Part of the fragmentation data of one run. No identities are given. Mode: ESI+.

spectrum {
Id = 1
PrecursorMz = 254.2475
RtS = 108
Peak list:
55.053/100
102.085/100
148.095/100
172.093/100
}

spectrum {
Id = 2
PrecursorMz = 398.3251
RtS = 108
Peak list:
85.029/100
321.310/50
69.066/25
109.104/25
111.113/25
136.062/25
149.141/25
182.021/25
198.041/25
211.183/25
321.323/25
338.344/25
339.260/25
352.330/25
}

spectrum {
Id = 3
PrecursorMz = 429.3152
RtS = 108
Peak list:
326.304/100
200.203/82
228.239/49
256.260/49
268.287/49
326.284/49
221.980/33
228.220/33
280.309/33
71.086/16
84.050/16
98.982/16
133.084/16
256.276/16
283.238/16
284.100/16
340.998/16
412.268/16
}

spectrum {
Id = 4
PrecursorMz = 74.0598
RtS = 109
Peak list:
57.037/100
42.035/75
56.050/75
42.011/50
45.038/50
56.055/50
41.014/25
41.026/25
43.023/25
44.050/25
46.066/25
58.029/25
59.036/25
}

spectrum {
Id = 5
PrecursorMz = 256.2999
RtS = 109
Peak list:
57.071/100
45.033/67
89.057/67
102.091/67
256.303/67
43.052/33
71.084/33
84.043/33
102.097/33
}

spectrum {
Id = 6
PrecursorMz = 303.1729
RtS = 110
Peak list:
142.161/100
200.145/100
88.075/67
99.023/67
214.089/67
285.100/67
55.051/33
67.050/33
69.072/33
88.021/33
95.077/33
116.010/33
116.019/33
116.051/33
146.056/33
157.096/33
183.114/33
200.171/33
242.103/33
285.288/33
}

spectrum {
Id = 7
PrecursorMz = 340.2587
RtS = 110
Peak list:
322.233/100
226.197/67
322.250/67
67.053/33
71.082/33
97.064/33
99.091/33
100.107/33
114.082/33
114.091/33
136.057/33
209.142/33
213.191/33
227.179/33
}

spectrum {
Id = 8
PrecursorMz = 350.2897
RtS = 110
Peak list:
244.235/100
350.285/68
288.248/55
70.070/27
200.198/27
88.077/14
89.059/14
114.082/14
132.097/14
139.100/14
146.116/14
182.172/14
218.090/14
244.202/14
278.113/14
}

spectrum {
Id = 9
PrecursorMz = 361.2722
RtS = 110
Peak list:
88.023/100
91.052/100
244.090/100
57.072/50
58.060/50
67.059/50
81.068/50
116.051/50
161.094/50
173.125/50
}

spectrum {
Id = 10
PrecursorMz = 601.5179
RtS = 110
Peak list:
133.081/100
177.106/50
416.238/50
}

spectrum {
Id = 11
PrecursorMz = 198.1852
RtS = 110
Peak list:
58.065/100
68.052/100
}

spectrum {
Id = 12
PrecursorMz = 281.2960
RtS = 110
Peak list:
88.022/100
116.052/67
100.076/33
107.093/33
122.070/33
150.021/33
151.023/33
238.066/33
}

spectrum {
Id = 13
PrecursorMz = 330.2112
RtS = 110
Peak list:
83.087/100
226.248/100
69.067/67
70.066/67
81.072/67
88.073/67
97.096/67
98.987/67
226.260/67
284.239/67
67.051/33
86.986/33
87.039/33
90.036/33
95.084/33
106.079/33
115.060/33
116.052/33
212.046/33
238.246/33
240.060/33
242.059/33
267.210/33
270.045/33
312.318/33
}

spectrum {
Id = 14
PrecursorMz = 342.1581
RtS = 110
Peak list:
87.044/100
120.075/100
162.103/100
222.109/100
324.102/100
324.264/100
325.082/100
}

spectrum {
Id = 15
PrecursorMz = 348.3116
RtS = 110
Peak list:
256.267/100
348.313/42
88.081/11
102.087/11
152.061/5
330.291/5
330.307/5
}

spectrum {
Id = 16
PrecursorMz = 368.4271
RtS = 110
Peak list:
161.046/100
217.072/84
160.042/83
114.039/71
203.038/67
368.427/67
218.071/60
217.056/59
91.054/58
90.051/36
218.059/28
115.034/21
221.043/21
318.096/21
70.063/14
71.068/14
92.061/14
116.066/14
172.045/14
176.066/14
177.078/14
200.051/14
201.048/14
202.028/14
204.090/14
220.032/14
220.049/14
235.068/14
}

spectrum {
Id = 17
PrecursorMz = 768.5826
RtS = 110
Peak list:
768.594/100
184.068/68
627.532/41
627.560/28
709.452/11
709.504/11
86.091/6
585.470/6
626.508/6
627.479/6
709.403/6
709.425/6
709.523/6
}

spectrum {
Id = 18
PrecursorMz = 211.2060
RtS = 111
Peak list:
57.032/100
85.065/100
98.057/100
153.069/100
154.074/100
}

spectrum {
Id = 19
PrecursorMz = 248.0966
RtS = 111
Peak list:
106.083/100
116.045/100
143.082/100
156.063/100
}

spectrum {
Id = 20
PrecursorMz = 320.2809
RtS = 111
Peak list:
228.233/100
228.220/75
274.264/50
256.262/25
}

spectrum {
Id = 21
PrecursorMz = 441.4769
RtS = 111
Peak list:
212.230/100
256.264/75
212.242/50
256.251/50
228.235/25
230.243/25
}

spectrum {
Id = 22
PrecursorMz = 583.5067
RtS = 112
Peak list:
109.093/100
279.265/100
338.333/100
}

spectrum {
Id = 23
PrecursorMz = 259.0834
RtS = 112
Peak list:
259.080/100
44.048/50
57.072/50
70.066/50
71.083/50
101.061/50
188.075/50
214.064/50
246.259/50
}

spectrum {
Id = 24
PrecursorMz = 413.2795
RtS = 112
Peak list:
310.256/100
310.268/100
81.064/50
170.073/50
212.232/50
256.253/50
}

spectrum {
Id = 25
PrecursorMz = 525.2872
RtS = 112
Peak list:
525.291/100
}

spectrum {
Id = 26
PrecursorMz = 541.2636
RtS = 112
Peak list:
89.057/100
133.081/100
284.306/100
327.188/100
}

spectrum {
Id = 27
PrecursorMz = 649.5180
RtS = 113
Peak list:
105.064/100
}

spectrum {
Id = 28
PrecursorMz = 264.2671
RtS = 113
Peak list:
246.202/100
170.082/50
216.233/50
}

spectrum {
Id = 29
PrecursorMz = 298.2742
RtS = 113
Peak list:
136.061/100
61.010/7
75.024/3
97.027/2
119.034/2
}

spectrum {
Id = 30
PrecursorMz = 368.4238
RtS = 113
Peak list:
368.420/100
160.044/96
217.064/81
161.048/74
203.036/50
114.042/45
218.061/43
91.054/41
90.056/34
318.092/32
200.036/25
70.062/19
98.057/19
115.037/19
173.048/19
201.037/19
202.034/19
318.105/19
87.028/13
91.062/13
92.057/13
99.065/13
116.068/13
144.064/13
159.060/13
172.045/13
176.068/13
203.096/13
}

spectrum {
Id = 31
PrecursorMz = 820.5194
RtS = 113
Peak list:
184.074/100
761.448/31
185.088/21
679.544/21
679.566/21
818.024/10
}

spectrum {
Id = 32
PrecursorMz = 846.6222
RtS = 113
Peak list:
184.074/100
787.480/67
787.421/33
787.527/33
820.574/33
}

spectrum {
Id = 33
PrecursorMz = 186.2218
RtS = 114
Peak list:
130.168/100
186.225/67
57.073/33
81.071/33
84.039/33
130.155/33
131.058/33
}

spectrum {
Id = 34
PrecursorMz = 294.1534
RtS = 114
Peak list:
114.093/100
132.096/100
159.084/100
72.077/50
87.044/50
101.050/50
107.085/50
115.070/50
140.030/50
145.048/50
162.064/50
162.082/50
170.075/50
210.115/50
277.226/50
}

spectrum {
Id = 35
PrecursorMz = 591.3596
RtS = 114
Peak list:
133.084/100
89.053/50
340.392/50
}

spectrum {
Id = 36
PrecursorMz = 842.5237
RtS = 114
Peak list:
782.566/100
184.071/50
185.075/50
701.548/50
782.507/50
782.582/50
783.400/50
783.427/50
783.538/50
784.576/50
}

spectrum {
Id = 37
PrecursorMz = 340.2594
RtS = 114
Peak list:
322.235/100
209.167/75
322.268/75
100.116/50
213.185/50
226.199/50
84.092/25
96.076/25
109.101/25
114.094/25
136.069/25
213.206/25
227.179/25
322.150/25
}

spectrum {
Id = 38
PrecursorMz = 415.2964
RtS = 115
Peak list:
119.081/100
89.063/69
45.033/42
133.081/14
312.259/14
312.274/14
312.291/14
}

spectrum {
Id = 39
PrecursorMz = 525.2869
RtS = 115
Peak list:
525.281/100
525.336/12
}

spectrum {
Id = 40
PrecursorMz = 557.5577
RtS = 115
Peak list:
312.329/100
256.262/67
284.282/67
256.244/33
371.227/33
372.222/33
}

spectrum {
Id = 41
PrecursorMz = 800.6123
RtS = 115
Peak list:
800.606/100
184.080/58
184.068/51
741.509/16
184.087/8
740.449/8
740.472/8
741.455/8
742.542/8
}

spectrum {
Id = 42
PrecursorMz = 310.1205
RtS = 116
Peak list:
111.124/100
71.080/50
97.104/50
101.056/50
121.094/50
135.118/50
187.045/50
265.090/50
292.102/50
}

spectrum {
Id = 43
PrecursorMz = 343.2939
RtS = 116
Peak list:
240.230/100
69.071/33
}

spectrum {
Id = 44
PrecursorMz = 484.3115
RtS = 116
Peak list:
399.037/100
169.100/50
184.066/50
398.998/50
}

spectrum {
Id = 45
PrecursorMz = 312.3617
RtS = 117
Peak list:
312.358/100
60.079/9
69.072/9
44.048/4
45.034/4
57.066/4
71.082/4
89.063/4
133.081/4
}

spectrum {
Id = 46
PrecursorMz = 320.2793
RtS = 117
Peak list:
228.239/100
228.214/35
312.343/35
70.060/17
88.069/17
158.048/17
228.256/17
302.288/17
312.366/17
}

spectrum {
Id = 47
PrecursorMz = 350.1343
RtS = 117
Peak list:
218.090/100
244.230/50
288.246/50
55.015/25
84.052/25
89.056/25
244.213/25
288.260/25
}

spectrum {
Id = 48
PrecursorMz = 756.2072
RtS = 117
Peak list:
184.074/100
697.474/20
697.514/13
86.097/7
572.477/7
696.494/7
697.403/7
713.433/7
738.527/7
}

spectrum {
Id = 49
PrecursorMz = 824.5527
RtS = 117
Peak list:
824.543/100
765.493/23
765.458/22
184.084/6
184.066/4
641.489/4
756.577/4
86.093/2
162.949/2
756.542/2
766.551/2
821.978/2
}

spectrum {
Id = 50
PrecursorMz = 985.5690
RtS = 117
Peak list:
985.560/100
782.561/60
782.620/40
824.543/40
824.587/40
780.550/20
}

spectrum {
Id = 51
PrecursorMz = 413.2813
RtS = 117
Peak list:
413.285/100
310.271/67
87.023/33
129.053/33
228.241/33
267.199/33
310.246/33
310.286/33
}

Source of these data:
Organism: Homo sapiens
Instrument: ABI Sciex 6600 TripleTOF
Run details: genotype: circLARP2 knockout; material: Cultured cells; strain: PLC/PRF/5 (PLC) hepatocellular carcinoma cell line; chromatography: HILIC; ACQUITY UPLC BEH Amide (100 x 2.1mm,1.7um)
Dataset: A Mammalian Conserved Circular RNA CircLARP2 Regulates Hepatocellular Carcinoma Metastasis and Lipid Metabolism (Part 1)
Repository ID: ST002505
